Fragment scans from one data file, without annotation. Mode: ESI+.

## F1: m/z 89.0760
BEGIN PEAKS
61.0806; 7
71.0693; 2
72.0444; 25
89.0759; 100
END PEAKS

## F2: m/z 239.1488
BEGIN PEAKS
89.0592; 78
133.0856; 100
END PEAKS

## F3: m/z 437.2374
BEGIN PEAKS
107.0859; 2
122.0236; 1
236.1005; 1
264.2333; 3
437.2354; 100
END PEAKS

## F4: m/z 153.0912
BEGIN PEAKS
55.9343; 27
57.0331; 40
85.0650; 37
93.0699; 51
95.0490; 30
111.0811; 72
124.0903; 48
124.9564; 29
125.0866; 45
135.0806; 100
END PEAKS

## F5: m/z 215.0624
BEGIN PEAKS
74.0969; 2
119.0861; 1
121.0646; 1
137.0597; 1
141.0699; 1
145.1022; 1
173.1227; 1
174.0918; 1
187.1119; 1
215.0622; 100
END PEAKS

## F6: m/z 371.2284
BEGIN PEAKS
89.0596; 100
91.0753; 4
133.0857; 26
END PEAKS

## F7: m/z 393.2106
BEGIN PEAKS
89.0598; 2
132.9870; 4
149.1196; 2
320.2238; 2
375.3367; 1
393.2093; 100
END PEAKS

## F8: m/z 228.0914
BEGIN PEAKS
67.0545; 2
156.0807; 1
228.0913; 100
END PEAKS

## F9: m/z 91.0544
BEGIN PEAKS
65.0388; 4
91.0543; 100
END PEAKS

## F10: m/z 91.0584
BEGIN PEAKS
65.0384; 3
73.0474; 13
73.0839; 8
74.0684; 4
91.0551; 100
END PEAKS

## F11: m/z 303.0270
BEGIN PEAKS
85.0283; 5
95.0856; 3
155.0702; 2
155.0866; 3
215.0760; 2
221.1290; 2
225.9995; 2
246.0083; 2
258.1729; 1
303.0268; 100
END PEAKS

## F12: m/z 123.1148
BEGIN PEAKS
77.1091; 89
123.1146; 100
END PEAKS

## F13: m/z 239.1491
BEGIN PEAKS
89.0596; 100
133.0862; 18
END PEAKS

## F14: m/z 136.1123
BEGIN PEAKS
121.0885; 1
131.9614; 1
136.1121; 100
END PEAKS

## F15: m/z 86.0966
BEGIN PEAKS
56.0493; 3
68.0492; 7
86.0964; 100
END PEAKS

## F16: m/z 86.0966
BEGIN PEAKS
67.1185; 2
69.1328; 3
86.0963; 100
END PEAKS

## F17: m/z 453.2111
BEGIN PEAKS
107.0492; 18
453.2107; 100
END PEAKS

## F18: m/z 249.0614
BEGIN PEAKS
117.9882; 4
203.1801; 2
249.0613; 100
END PEAKS

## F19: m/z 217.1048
BEGIN PEAKS
189.1038; 2
193.1761; 6
217.1047; 100
END PEAKS

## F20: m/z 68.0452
BEGIN PEAKS
68.0494; 100
END PEAKS

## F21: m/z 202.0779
BEGIN PEAKS
86.1334; 2
202.0779; 100
END PEAKS

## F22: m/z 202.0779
BEGIN PEAKS
54.0340; 1
114.9583; 1
131.9738; 1
202.0779; 100
END PEAKS

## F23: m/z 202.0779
BEGIN PEAKS
102.0920; 1
128.9594; 1
142.0781; 2
198.0484; 1
202.0779; 100
END PEAKS

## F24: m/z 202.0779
BEGIN PEAKS
57.9346; 1
114.9561; 2
202.0776; 100
END PEAKS

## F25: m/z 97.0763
BEGIN PEAKS
56.0131; 4
56.0494; 1
97.0761; 100
END PEAKS

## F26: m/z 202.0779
BEGIN PEAKS
59.0603; 4
115.9778; 1
200.0966; 4
202.0778; 100
END PEAKS

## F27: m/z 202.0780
BEGIN PEAKS
97.0277; 3
102.0915; 1
113.1068; 1
157.1078; 2
202.0779; 100
END PEAKS

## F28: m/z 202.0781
BEGIN PEAKS
149.0233; 2
202.0777; 100
END PEAKS

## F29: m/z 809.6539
BEGIN PEAKS
56.0493; 2
60.0807; 5
71.0731; 2
86.0963; 22
104.1068; 3
124.9998; 10
146.9820; 3
184.0733; 100
END PEAKS

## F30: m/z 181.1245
BEGIN PEAKS
95.0491; 3
123.0814; 3
150.1277; 4
181.1245; 100
END PEAKS

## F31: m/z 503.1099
BEGIN PEAKS
73.0468; 100
147.0655; 98
149.0450; 42
221.0841; 20
265.0201; 6
281.0509; 85
299.0614; 16
326.9660; 38
341.0176; 16
344.9763; 8
END PEAKS

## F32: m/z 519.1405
BEGIN PEAKS
73.0467; 66
112.8957; 47
114.8926; 33
147.0660; 90
149.0451; 26
207.0334; 16
266.9988; 13
271.9536; 18
281.0511; 100
299.0609; 38
END PEAKS

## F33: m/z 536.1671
BEGIN PEAKS
73.0472; 21
147.0652; 11
149.0450; 59
221.0848; 6
223.0657; 13
281.0529; 100
299.0619; 27
341.0192; 9
END PEAKS

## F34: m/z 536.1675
BEGIN PEAKS
73.0466; 45
147.0651; 24
149.0445; 100
221.0829; 32
223.0635; 19
281.0503; 56
299.0637; 51
341.0172; 35
END PEAKS

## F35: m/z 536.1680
BEGIN PEAKS
73.0468; 49
147.0658; 81
209.0128; 16
221.0838; 15
268.9777; 13
272.8607; 10
281.0529; 100
299.0619; 46
326.9647; 10
344.9760; 19
END PEAKS

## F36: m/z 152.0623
BEGIN PEAKS
54.0336; 1
60.0806; 1
70.0651; 1
88.0218; 1
89.0596; 1
106.1464; 1
144.9843; 1
152.0620; 100
END PEAKS

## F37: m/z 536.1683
BEGIN PEAKS
73.0469; 58
147.0655; 68
149.0448; 32
207.0325; 12
223.0643; 8
266.9990; 9
281.0510; 100
299.0623; 30
326.9667; 37
341.0187; 22
END PEAKS

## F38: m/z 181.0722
BEGIN PEAKS
101.0786; 9
124.0508; 20
181.0723; 100
END PEAKS

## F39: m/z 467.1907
BEGIN PEAKS
59.0623; 30
208.9124; 14
254.8707; 15
467.1883; 100
END PEAKS

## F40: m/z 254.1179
BEGIN PEAKS
58.0649; 8
99.0555; 5
114.1108; 2
146.9539; 4
166.9090; 3
182.1034; 5
206.0448; 2
212.2000; 3
254.1175; 100
END PEAKS

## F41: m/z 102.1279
BEGIN PEAKS
60.0807; 7
102.1277; 100
END PEAKS

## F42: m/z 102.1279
BEGIN PEAKS
60.0807; 9
72.0808; 1
102.1278; 100
END PEAKS

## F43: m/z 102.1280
BEGIN PEAKS
58.1406; 4
60.0807; 14
102.1277; 100
END PEAKS

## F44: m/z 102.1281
BEGIN PEAKS
60.0807; 4
102.1277; 100
END PEAKS

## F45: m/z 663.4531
BEGIN PEAKS
57.0698; 14
327.0775; 7
383.1412; 40
439.2036; 100
495.2663; 75
551.3292; 6
END PEAKS

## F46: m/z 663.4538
BEGIN PEAKS
52.0187; 5
57.0697; 17
89.0595; 10
295.9856; 8
307.1080; 5
327.0788; 8
383.1395; 34
439.2036; 100
495.2649; 76
END PEAKS

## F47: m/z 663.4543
BEGIN PEAKS
57.0699; 25
95.0854; 3
138.0795; 3
147.1173; 3
184.0732; 4
327.0778; 9
383.1408; 44
439.2032; 100
495.2662; 78
551.3290; 3
END PEAKS

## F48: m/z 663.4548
BEGIN PEAKS
57.0699; 12
81.0450; 2
115.8964; 2
147.1180; 3
198.0773; 4
327.0790; 10
354.2523; 2
383.1406; 68
439.2035; 100
495.2675; 68
END PEAKS

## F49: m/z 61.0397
BEGIN PEAKS
61.0396; 100
END PEAKS

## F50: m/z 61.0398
BEGIN PEAKS
61.0476; 100
END PEAKS

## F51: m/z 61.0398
BEGIN PEAKS
61.0473; 100
61.0669; 13
61.0840; 2
END PEAKS

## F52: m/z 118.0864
BEGIN PEAKS
72.0808; 1
105.0449; 1
118.0863; 100
END PEAKS

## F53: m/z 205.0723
BEGIN PEAKS
91.0517; 1
95.0602; 1
118.9940; 3
125.0231; 4
151.0748; 3
169.1013; 1
190.0408; 2
205.0718; 100
END PEAKS

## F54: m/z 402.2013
BEGIN PEAKS
80.0495; 5
115.9771; 4
136.0732; 10
140.0677; 12
204.0633; 25
214.0464; 17
218.1001; 9
303.1320; 100
340.3562; 9
402.2025; 52
END PEAKS

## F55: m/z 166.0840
BEGIN PEAKS
96.1601; 4
100.1122; 2
120.0807; 4
166.0837; 100
END PEAKS

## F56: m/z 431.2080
BEGIN PEAKS
67.0543; 28
85.0651; 90
98.0678; 64
119.0859; 79
147.0800; 51
163.0726; 25
289.1145; 100
END PEAKS

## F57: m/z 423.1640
BEGIN PEAKS
95.0858; 7
112.8954; 16
125.0956; 9
199.1520; 11
226.1766; 18
405.2746; 8
423.1611; 100
END PEAKS

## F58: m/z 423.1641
BEGIN PEAKS
52.0178; 48
55.0307; 33
58.0650; 39
58.9468; 32
74.0968; 26
105.0574; 29
235.0486; 19
377.2248; 42
423.1609; 100
END PEAKS

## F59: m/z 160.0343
BEGIN PEAKS
60.0444; 4
73.0286; 7
88.0760; 8
132.0885; 11
160.0357; 100
END PEAKS

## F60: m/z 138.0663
BEGIN PEAKS
55.0289; 36
56.0133; 28
82.0738; 40
96.9615; 16
97.0405; 33
113.9636; 14
138.0663; 100
END PEAKS
